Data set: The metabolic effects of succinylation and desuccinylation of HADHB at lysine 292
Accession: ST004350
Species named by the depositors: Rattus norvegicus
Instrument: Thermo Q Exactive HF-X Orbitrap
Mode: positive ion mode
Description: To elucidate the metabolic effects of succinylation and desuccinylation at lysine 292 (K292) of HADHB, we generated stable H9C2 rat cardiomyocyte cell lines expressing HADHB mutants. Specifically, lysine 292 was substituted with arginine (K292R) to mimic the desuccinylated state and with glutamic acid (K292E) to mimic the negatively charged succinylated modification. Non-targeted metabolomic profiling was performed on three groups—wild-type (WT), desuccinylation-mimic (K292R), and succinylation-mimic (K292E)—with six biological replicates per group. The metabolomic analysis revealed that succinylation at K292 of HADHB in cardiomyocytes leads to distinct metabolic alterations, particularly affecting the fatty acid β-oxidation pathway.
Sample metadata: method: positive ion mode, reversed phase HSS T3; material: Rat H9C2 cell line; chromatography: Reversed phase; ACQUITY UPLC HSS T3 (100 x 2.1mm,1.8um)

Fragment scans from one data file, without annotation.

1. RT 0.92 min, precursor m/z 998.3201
96.922=100; 80.948=86; 283.068=69; 244.869=69; 302.829=65; 318.805=49; 304.824=44; 260.843=40;
320.801=39; 98.920=39; 299.047=35; 112.896=32; 82.945=27; 494.675=23; 246.868=22; 377.932=20;
120.004=18; 435.886=17

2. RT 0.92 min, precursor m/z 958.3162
80.948=100; 283.068=54; 96.923=43; 256.820=41; 82.946=33; 198.863=25; 254.822=25; 244.870=25;
112.896=24; 196.864=22; 302.829=22; 258.816=19; 98.920=16; 432.692=12; 114.894=12; 260.843=12;
299.042=12; 304.825=11

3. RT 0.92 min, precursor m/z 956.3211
80.948=100; 283.068=44; 256.820=40; 96.923=37; 254.822=29; 82.946=28; 112.896=27; 196.864=26;
244.870=26; 198.863=22; 98.920=17; 302.830=16; 114.894=13; 258.816=12; 260.843=12; 299.042=12;
304.825=11; 314.780=11

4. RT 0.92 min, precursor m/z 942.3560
80.948=100; 96.922=89; 283.072=80; 244.869=76; 302.829=67; 304.825=41; 320.800=40; 98.919=40;
318.806=36; 112.896=35; 299.046=34; 260.842=32; 82.945=26; 246.868=24; 254.825=23; 196.867=18;
164.029=18; 256.820=17

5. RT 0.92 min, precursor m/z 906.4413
80.948=100; 283.073=92; 96.922=84; 244.869=48; 98.919=40; 82.945=37; 302.829=34; 112.896=30;
304.824=28; 328.851=27; 299.045=27; 386.807=27; 260.843=23; 191.039=23; 256.819=20; 246.868=18;
318.807=17; 320.800=16

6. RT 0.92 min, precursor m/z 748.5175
80.948=100; 244.870=94; 283.068=77; 302.830=76; 304.825=43; 82.945=37; 164.931=34; 256.820=30;
246.869=25; 96.923=23; 164.030=22; 198.863=22; 186.912=19; 362.787=17; 360.786=16; 220.911=16;
196.864=15; 258.816=13

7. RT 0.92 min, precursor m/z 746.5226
80.948=100; 244.869=69; 302.828=60; 283.072=36; 256.819=27; 82.945=26; 164.931=23; 196.864=20;
254.825=20; 164.029=18; 198.862=18; 304.829=16; 96.923=16; 220.910=16; 186.912=14; 360.790=14;
138.907=12; 246.868=12

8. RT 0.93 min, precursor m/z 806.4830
80.948=100; 283.072=41; 244.869=38; 82.945=33; 302.829=30; 256.820=29; 96.922=24; 198.863=21;
304.824=17; 220.911=16; 196.864=15; 254.825=15; 164.931=13; 258.820=12; 164.029=11; 98.920=10;
112.896=10; 246.868=10

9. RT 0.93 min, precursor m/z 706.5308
96.923=100; 80.948=55; 244.870=54; 180.903=51; 98.920=46; 260.843=45; 283.068=37; 318.806=36;
164.931=35; 302.829=28; 299.041=27; 120.004=27; 320.801=26; 186.912=23; 82.945=21; 304.825=20;
355.948=19; 246.869=17

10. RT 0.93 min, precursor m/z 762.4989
96.923=100; 80.948=85; 244.870=45; 283.068=34; 82.945=31; 98.920=28; 302.830=28; 260.843=27;
318.806=24; 180.903=20; 120.004=19; 186.912=17; 256.820=16; 164.931=15; 112.896=15; 304.826=15;
246.868=14; 104.993=13

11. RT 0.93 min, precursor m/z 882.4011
96.922=100; 80.948=94; 283.068=81; 244.869=66; 302.829=50; 98.919=44; 112.896=41; 260.842=39;
304.823=38; 82.945=37; 318.805=32; 299.046=28; 320.801=27; 120.003=25; 180.905=23; 246.868=22;
191.040=21; 164.029=19

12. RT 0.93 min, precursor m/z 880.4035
80.948=100; 96.923=99; 283.068=77; 244.870=72; 302.830=49; 82.945=41; 260.843=41; 98.920=40;
112.896=40; 318.806=34; 304.825=30; 120.004=26; 299.041=26; 191.040=22; 164.030=21; 320.803=20;
271.964=20; 246.869=19

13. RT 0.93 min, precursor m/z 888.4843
80.948=100; 283.068=64; 244.869=63; 96.923=46; 302.829=46; 82.945=36; 304.825=28; 112.896=28;
256.820=26; 191.040=22; 164.029=20; 246.869=20; 98.920=18; 198.863=18; 220.911=17; 196.864=15;
254.825=14; 222.905=13

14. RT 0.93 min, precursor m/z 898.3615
80.948=100; 283.068=56; 96.923=50; 112.896=30; 244.870=28; 82.946=27; 302.829=23; 256.820=22;
98.920=21; 169.985=19; 196.864=18; 254.821=16; 104.993=15; 244.952=15; 114.894=14; 198.863=13;
304.825=13; 299.042=13

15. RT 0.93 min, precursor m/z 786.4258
80.948=100; 96.923=69; 82.946=49; 283.068=36; 244.870=36; 98.920=24; 256.820=23; 302.830=23;
198.863=21; 120.004=19; 258.816=19; 112.896=16; 304.826=15; 260.843=14; 246.869=13; 104.992=11;
196.864=11; 200.859=11

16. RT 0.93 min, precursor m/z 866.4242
80.948=100; 283.068=88; 244.870=71; 96.922=67; 302.829=58; 304.825=44; 82.945=31; 164.029=29;
246.868=25; 120.004=24; 112.896=23; 98.920=22; 164.931=21; 169.985=19; 256.820=19; 104.992=18;
191.040=16; 186.912=16

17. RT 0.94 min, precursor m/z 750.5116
283.068=100; 80.948=84; 96.923=63; 244.870=57; 82.946=38; 302.830=37; 304.825=34; 246.869=25;
164.931=24; 164.030=24; 120.004=18; 186.912=17; 104.993=17; 169.985=16; 98.920=15; 256.820=13;
284.073=12; 198.863=12

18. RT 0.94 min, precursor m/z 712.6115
80.948=100; 244.869=63; 302.828=40; 82.945=30; 283.072=30; 304.824=22; 104.992=22; 220.910=21;
186.912=20; 96.922=16; 246.868=15; 256.820=14; 164.029=14; 222.908=13; 244.955=11; 198.863=11;
196.864=10; 112.896=8

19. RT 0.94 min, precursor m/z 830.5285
80.948=100; 283.068=68; 244.870=45; 82.946=39; 96.923=35; 302.830=33; 256.820=22; 220.911=21;
104.993=21; 304.826=21; 164.030=17; 222.905=16; 191.040=16; 112.896=16; 198.863=14; 186.913=14;
244.952=14; 246.869=14

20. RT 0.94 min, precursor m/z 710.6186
80.948=100; 244.869=56; 302.829=37; 220.911=27; 283.067=25; 96.922=23; 82.945=21; 104.992=17;
186.912=17; 112.896=15; 98.919=13; 254.826=12; 169.985=12; 196.864=12; 164.029=12; 304.825=12;
256.819=11; 246.868=10

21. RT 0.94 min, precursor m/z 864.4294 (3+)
283.072=100; 302.828=48; 244.869=38; 244.955=34; 304.824=25; 478.700=23; 299.046=18; 191.039=17;
220.910=16; 256.819=16; 476.705=15; 360.791=14; 362.785=13; 536.665=13; 420.740=13; 254.825=11;
418.746=11; 480.696=10

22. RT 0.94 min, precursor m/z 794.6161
80.948=100; 283.068=46; 244.870=42; 96.923=34; 82.945=29; 104.992=29; 220.911=25; 302.829=23;
244.952=21; 222.905=17; 164.030=16; 112.896=15; 256.820=14; 304.826=13; 186.912=13; 191.040=12;
198.863=11; 98.920=11

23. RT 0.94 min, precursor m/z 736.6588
80.948=100; 283.072=48; 244.869=38; 104.992=34; 82.945=32; 244.955=21; 302.829=21; 186.912=21;
220.910=21; 96.922=20; 222.908=17; 164.029=16; 304.824=15; 256.819=12; 186.994=12; 246.867=11;
191.039=11; 120.004=10

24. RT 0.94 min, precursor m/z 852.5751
80.948=100; 283.068=60; 96.923=35; 244.870=32; 104.993=28; 82.946=28; 244.952=23; 220.911=22;
302.830=22; 164.030=19; 112.896=18; 98.920=16; 299.042=15; 256.820=15; 120.004=15; 191.040=14;
222.906=14; 169.985=13

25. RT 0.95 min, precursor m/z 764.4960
283.068=100; 80.948=92; 96.923=73; 82.945=38; 244.870=37; 104.993=35; 120.004=35; 191.040=33;
169.985=31; 98.920=27; 134.019=27; 299.041=25; 112.896=25; 164.030=22; 186.913=21; 246.869=17;
260.844=16; 302.830=15

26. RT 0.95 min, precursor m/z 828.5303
80.948=100; 283.068=73; 96.923=37; 244.870=32; 104.992=30; 82.945=27; 112.896=21; 164.029=21;
244.952=21; 302.830=20; 220.911=19; 120.004=19; 98.920=18; 191.040=17; 169.985=17; 299.041=16;
134.019=14; 186.912=13

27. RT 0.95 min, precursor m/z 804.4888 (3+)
283.067=100; 244.955=37; 299.046=25; 244.869=25; 302.829=24; 220.910=21; 169.985=19; 191.039=18;
256.820=14; 186.995=13; 254.825=12; 176.040=10; 304.825=9; 284.072=9; 326.874=9; 196.864=9;
222.908=8; 198.862=7

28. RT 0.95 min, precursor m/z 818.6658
80.948=100; 283.072=90; 96.922=42; 244.869=42; 104.992=42; 82.945=32; 244.956=32; 120.004=25;
302.829=23; 164.029=23; 191.039=20; 220.911=20; 186.912=18; 112.896=17; 186.994=16; 222.908=16;
299.045=15; 304.824=14

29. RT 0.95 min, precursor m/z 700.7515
80.948=100; 283.068=50; 244.870=49; 104.992=48; 244.956=33; 82.945=25; 164.029=24; 220.910=23;
302.829=23; 186.912=23; 96.923=21; 120.004=16; 191.040=16; 186.995=13; 162.049=12; 169.985=11;
326.876=10; 246.868=10

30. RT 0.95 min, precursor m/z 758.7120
80.948=100; 283.068=80; 104.992=44; 244.870=38; 244.952=31; 96.923=28; 82.945=25; 164.030=24;
220.911=24; 120.004=22; 191.040=22; 302.830=19; 186.912=19; 299.042=19; 134.019=16; 169.985=15;
112.896=14; 98.920=14

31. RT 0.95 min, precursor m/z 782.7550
283.068=100; 80.948=88; 244.870=37; 104.992=36; 96.923=31; 244.952=30; 164.029=26; 82.945=26;
120.004=21; 186.912=17; 191.040=17; 299.041=16; 220.911=16; 169.985=15; 162.050=15; 112.896=13;
302.830=13; 98.920=12

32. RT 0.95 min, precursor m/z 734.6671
283.067=100; 80.948=85; 244.869=33; 104.992=28; 96.922=28; 169.985=24; 164.029=24; 299.046=23;
191.039=23; 186.912=22; 120.004=21; 82.945=20; 302.828=19; 220.910=19; 164.931=17; 160.035=16;
244.956=15; 112.896=15

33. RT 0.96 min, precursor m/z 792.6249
283.068=100; 80.948=58; 191.040=27; 96.923=26; 299.041=24; 244.870=24; 169.985=23; 164.030=22;
120.004=19; 104.993=18; 82.945=17; 134.019=16; 302.830=14; 160.033=13; 98.920=13; 186.912=13;
244.952=13; 112.896=12

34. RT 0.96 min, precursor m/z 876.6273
283.067=100; 80.948=42; 96.922=20; 191.039=19; 120.003=18; 299.047=17; 164.029=17; 104.992=15;
244.869=13; 169.985=13; 82.945=12; 112.896=11; 134.019=10; 284.073=10; 244.956=9; 176.040=9;
186.912=8; 98.919=8

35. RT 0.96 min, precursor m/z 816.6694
283.068=100; 80.948=44; 191.040=22; 96.922=22; 299.046=20; 244.869=19; 120.004=19; 164.030=18;
169.985=15; 82.945=14; 186.912=13; 244.956=11; 104.992=11; 302.828=11; 284.072=11; 160.036=11;
134.019=11; 164.931=11

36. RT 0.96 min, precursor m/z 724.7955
283.068=100; 80.948=33; 164.931=21; 191.039=19; 244.870=17; 164.029=17; 120.004=14; 186.912=14;
96.922=14; 169.985=14; 299.041=14; 104.992=13; 284.073=12; 244.952=11; 82.945=9; 112.896=8;
302.829=8; 134.019=8

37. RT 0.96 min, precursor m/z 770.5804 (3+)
283.068=100; 299.041=21; 191.040=17; 164.030=13; 302.829=12; 244.870=11; 284.073=10; 169.985=9;
164.931=6; 162.050=6; 176.041=6; 244.951=5; 304.826=5; 446.995=5; 186.912=5; 328.850=5;
301.044=5; 285.067=4

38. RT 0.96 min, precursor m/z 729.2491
283.068=100; 78.959=26; 274.012=26; 191.040=22; 80.948=17; 299.041=15; 307.112=14; 164.931=14;
96.923=13; 164.030=13; 244.870=12; 186.912=11; 285.128=11; 169.985=10; 284.073=10; 120.004=9;
82.946=7; 288.862=7

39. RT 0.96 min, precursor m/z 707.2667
283.068=100; 285.129=63; 299.046=28; 164.931=21; 191.039=20; 367.149=17; 186.912=15; 80.948=14;
169.985=14; 284.072=13; 244.870=12; 164.029=12; 243.106=12; 96.923=11; 180.903=10; 120.004=10;
288.861=10; 263.147=8

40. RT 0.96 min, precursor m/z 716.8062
283.068=100; 164.931=28; 191.040=16; 425.006=9; 186.912=9; 328.852=8; 244.870=8; 446.996=8;
284.073=7; 164.030=7; 288.861=6; 80.948=6; 169.985=6; 299.046=6; 482.967=4; 96.923=4

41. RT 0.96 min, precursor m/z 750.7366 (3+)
283.068=100; 299.041=11; 164.931=10; 284.072=10; 191.040=9; 302.830=7; 244.870=6; 285.066=6;
288.861=6; 304.825=5; 164.030=5; 169.986=5

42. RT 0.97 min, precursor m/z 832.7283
283.068=100; 164.931=27; 191.040=14; 299.042=11; 288.862=10; 425.006=9; 186.913=8; 284.073=8;
446.997=7; 80.948=7; 104.108=5; 301.044=5; 96.923=5; 169.985=5; 285.067=5; 244.870=5;
263.147=4; 164.030=4

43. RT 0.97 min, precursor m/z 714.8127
283.072=100; 164.930=43; 288.860=31; 191.039=17; 186.912=14; 328.851=14; 425.015=10; 284.072=10;
299.046=10; 446.995=9; 355.948=8; 306.869=8; 244.869=7; 80.948=7; 386.807=7; 164.029=6;
482.964=6; 169.984=6

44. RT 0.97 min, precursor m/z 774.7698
283.072=100; 164.931=28; 299.046=13; 288.860=11; 191.039=11; 446.995=9; 425.014=8; 80.948=8;
186.912=8; 328.851=8; 284.069=8; 104.108=6; 244.870=5; 96.923=5; 301.033=5; 169.988=4;
164.030=4

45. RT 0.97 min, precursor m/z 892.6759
283.068=100; 164.931=22; 299.046=18; 191.039=12; 288.861=9; 446.997=8; 80.948=8; 284.073=8;
104.108=7; 186.913=7; 96.923=6; 112.896=6; 169.985=6; 406.132=6; 425.006=6; 328.857=6;
285.067=5; 430.802=5

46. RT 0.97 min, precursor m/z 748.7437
283.072=100; 164.930=35; 299.046=15; 244.870=11; 288.860=11; 284.072=9; 302.829=7; 191.040=7;
186.912=7; 304.830=6; 80.948=6; 96.923=6; 164.030=5; 301.050=5; 425.015=5; 328.857=4;
169.985=4; 285.072=4

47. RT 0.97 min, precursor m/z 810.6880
283.068=100; 164.931=21; 299.042=16; 288.860=13; 284.073=9; 80.948=7; 191.040=7; 96.923=6;
112.896=6; 104.108=6; 169.985=6; 186.913=5; 328.851=5; 180.903=4; 285.067=4

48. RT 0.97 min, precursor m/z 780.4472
283.072=100; 80.948=36; 164.931=33; 288.861=22; 299.046=17; 186.912=12; 256.820=12; 254.825=10;
328.850=10; 284.073=9; 198.863=8; 196.864=8; 301.044=8; 82.945=7; 191.042=7; 244.870=7;
96.923=6; 112.896=6

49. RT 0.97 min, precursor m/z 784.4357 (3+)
283.068=100; 299.041=24; 406.133=17; 164.931=17; 284.072=16; 256.820=15; 650.894=11; 288.861=10;
258.815=8; 430.802=8; 285.067=8; 390.809=7; 191.040=7; 470.794=7; 198.863=6; 566.944=6;
301.033=6; 355.949=6

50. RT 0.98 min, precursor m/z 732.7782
283.068=100; 164.931=48; 299.041=26; 355.949=17; 288.862=16; 80.948=15; 180.905=13; 328.852=12;
186.912=12; 284.073=10; 191.040=10; 169.985=9; 374.035=7; 304.831=7; 164.030=7; 82.945=7;
96.923=6; 344.826=6

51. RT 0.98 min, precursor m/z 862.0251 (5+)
299.046=100; 566.943=38; 301.044=35; 302.830=33; 406.132=27; 827.024=24; 612.728=22; 304.831=18;
446.997=18; 470.794=17; 533.808=16; 532.750=16; 430.802=16; 548.937=16; 710.882=15; 708.892=15;
476.705=15; 448.808=14

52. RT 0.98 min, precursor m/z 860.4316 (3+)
283.068=100; 299.041=36; 470.793=17; 301.044=16; 566.944=13; 430.802=12; 588.939=12; 288.861=12;
406.132=11; 328.851=11; 284.073=10; 708.892=10; 191.040=9; 554.726=9; 646.902=8; 271.964=7;
302.830=7; 446.987=7

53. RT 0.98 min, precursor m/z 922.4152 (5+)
406.132=100; 590.754=71; 850.836=60; 661.815=50; 566.944=47; 652.573=43; 594.626=40; 3504.324=34;
444.773=32; 478.700=32; 446.774=31; 519.867=31; 2528.580=31; 534.669=31; 554.726=31; 360.792=30;
1712.470=29; 460.749=29

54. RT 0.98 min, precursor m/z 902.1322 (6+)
406.132=100; 526.950=51; 805.055=41; 444.773=39; 570.702=36; 425.006=35; 582.276=33; 787.045=31;
502.730=29; 685.093=29; 544.969=27; 676.607=26; 554.740=25; 519.867=24; 4776.854=23; 386.809=23;
1832.212=21; 564.676=21

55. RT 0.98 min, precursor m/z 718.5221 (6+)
566.948=100; 299.046=85; 470.796=73; 624.905=68; 528.763=57; 425.014=55; 548.937=40; 446.764=40;
446.997=40; 386.817=36; 306.869=36; 682.828=36; 646.884=35; 588.939=34; 430.802=31; 440.753=30;
301.033=28; 484.968=28

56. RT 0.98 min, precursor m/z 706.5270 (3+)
283.067=100; 285.129=94; 299.046=38; 164.930=36; 554.725=31; 355.946=26; 470.792=21; 367.149=21;
318.806=16; 180.905=16; 288.861=16; 612.744=16; 629.289=14; 328.851=13; 435.886=13; 406.132=13;
377.932=13; 390.809=12

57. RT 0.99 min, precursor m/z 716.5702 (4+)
283.067=100; 532.748=51; 430.801=50; 479.871=39; 299.046=29; 581.820=27; 599.829=25; 470.794=21;
328.854=20; 288.859=20; 386.807=19; 446.773=18; 425.012=18; 622.698=18; 497.883=17; 550.764=16;
406.132=15; 446.997=14

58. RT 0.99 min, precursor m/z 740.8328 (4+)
283.068=100; 470.796=40; 544.966=26; 299.041=25; 301.044=22; 566.947=21; 528.747=20; 430.802=20;
526.963=20; 650.663=19; 570.702=16; 548.716=14; 288.861=13; 406.132=11; 328.851=11; 588.939=11;
284.073=10; 548.937=10

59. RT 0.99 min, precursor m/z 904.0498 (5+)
406.132=100; 650.894=96; 708.892=92; 672.863=65; 430.802=64; 448.808=61; 690.886=58; 612.744=49;
712.635=45; 528.773=44; 788.850=39; 2349.752=36; 566.959=35; 532.750=35; 752.837=34; 390.809=34;
642.631=33; 673.744=31

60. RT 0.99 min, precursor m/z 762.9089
283.067=100; 164.930=71; 288.860=44; 266.880=24; 299.041=14; 301.044=13; 306.869=12; 180.905=11;
508.946=10; 526.963=9; 284.073=9; 548.937=9; 566.944=9; 368.825=7; 284.892=7; 328.851=7;
186.913=7; 406.132=6

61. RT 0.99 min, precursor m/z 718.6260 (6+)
470.793=100; 528.746=82; 566.948=71; 548.716=69; 301.039=67; 440.753=54; 299.047=54; 430.802=53;
682.828=52; 624.906=50; 446.774=49; 622.682=45; 566.742=43; 448.808=38; 522.986=34; 328.851=34;
406.132=31; 386.809=27

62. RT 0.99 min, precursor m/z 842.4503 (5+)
406.130=100; 301.033=65; 422.786=45; 696.673=44; 299.047=42; 708.892=40; 650.894=39; 690.886=36;
590.754=29; 714.682=28; 1708.824=23; 430.802=23; 288.861=23; 833.728=21; 347.843=19

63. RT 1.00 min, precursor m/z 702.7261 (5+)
532.752=100; 283.069=69; 440.752=65; 430.801=59; 406.132=51; 550.766=50; 301.033=37; 390.809=26;
299.041=26; 492.753=22; 554.726=22; 448.808=21; 570.702=21; 458.770=20; 288.861=20; 528.773=19;
510.763=18; 304.837=18

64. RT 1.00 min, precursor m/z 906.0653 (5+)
656.676=100; 634.696=65; 674.684=62; 554.726=56; 736.650=47; 692.702=44; 406.132=38; 590.754=27;
532.750=25; 2127.360=23; 3630.328=22; 767.461=22; 621.815=22; 390.809=20; 1203.708=20; 710.719=20;
572.742=19; 1287.708=19

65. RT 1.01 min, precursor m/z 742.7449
288.861=100; 390.809=98; 164.931=59; 510.765=37; 283.068=30; 492.753=28; 430.802=28; 408.816=26;
301.022=24; 470.794=22; 528.773=19; 306.869=18; 91.058=17; 554.726=16; 266.879=15; 73.048=12;
167.057=12; 180.905=11

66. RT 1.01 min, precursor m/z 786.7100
288.861=100; 430.802=97; 283.068=86; 164.931=76; 301.055=59; 532.750=59; 390.809=50; 301.016=48;
406.132=48; 492.753=27; 107.057=26; 634.678=26; 127.145=24

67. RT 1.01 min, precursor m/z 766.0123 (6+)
406.133=100; 382.862=14; 506.956=13; 3730.996=11; 594.735=10; 440.753=10; 612.728=9; 346.343=8

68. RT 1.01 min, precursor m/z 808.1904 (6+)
656.674=100; 554.729=86; 674.684=52; 532.750=36; 634.696=36; 736.650=27; 590.754=23; 572.742=23;
406.132=20; 520.734=19; 606.699=18; 698.136=17; 343.367=17; 547.848=17; 618.648=17

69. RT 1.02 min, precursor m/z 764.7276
288.859=100; 532.750=91; 430.799=90; 390.805=89; 164.931=60; 283.073=43; 301.050=42; 550.764=37;
406.132=36; 80.948=29; 301.016=26; 306.875=22; 448.808=22; 180.905=21; 266.879=21; 374.190=20;
327.944=20; 104.975=18

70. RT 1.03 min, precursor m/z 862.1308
532.749=100; 550.764=56; 568.775=41; 696.673=33; 706.628=32; 612.728=28; 510.763=27; 648.743=24;
808.573=21; 732.695=20; 489.866=18; 492.765=18; 430.802=18; 501.715=15

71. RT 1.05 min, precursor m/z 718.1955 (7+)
548.716=100; 470.794=86; 622.698=83; 644.664=64; 566.727=54; 528.760=53; 430.802=51; 604.683=46;
446.774=44; 440.763=44; 481.955=41; 406.132=37; 390.809=35; 448.818=32; 2356.491=31; 1070.654=30;
855.814=29

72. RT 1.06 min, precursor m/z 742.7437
390.809=100; 288.860=80; 164.931=53; 301.038=53; 80.948=39; 91.058=37; 510.763=30; 73.048=29;
149.046=28; 470.794=25; 430.802=24; 180.903=23; 281.044=21; 306.869=21; 408.816=19; 528.773=18;
180.882=17; 649.399=17

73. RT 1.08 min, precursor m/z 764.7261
390.809=100; 288.861=99; 430.802=77; 301.038=70; 532.750=68; 164.931=57; 492.753=28; 337.022=25;
80.948=20; 118.016=20; 165.011=19

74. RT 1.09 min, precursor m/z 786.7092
430.802=100; 288.861=86; 164.931=82; 532.750=75; 634.695=57; 301.050=47; 328.851=44; 301.022=43;
80.948=42; 554.726=35; 470.794=32; 142.949=31; 380.843=30; 101.974=30; 670.247=29; 190.986=26
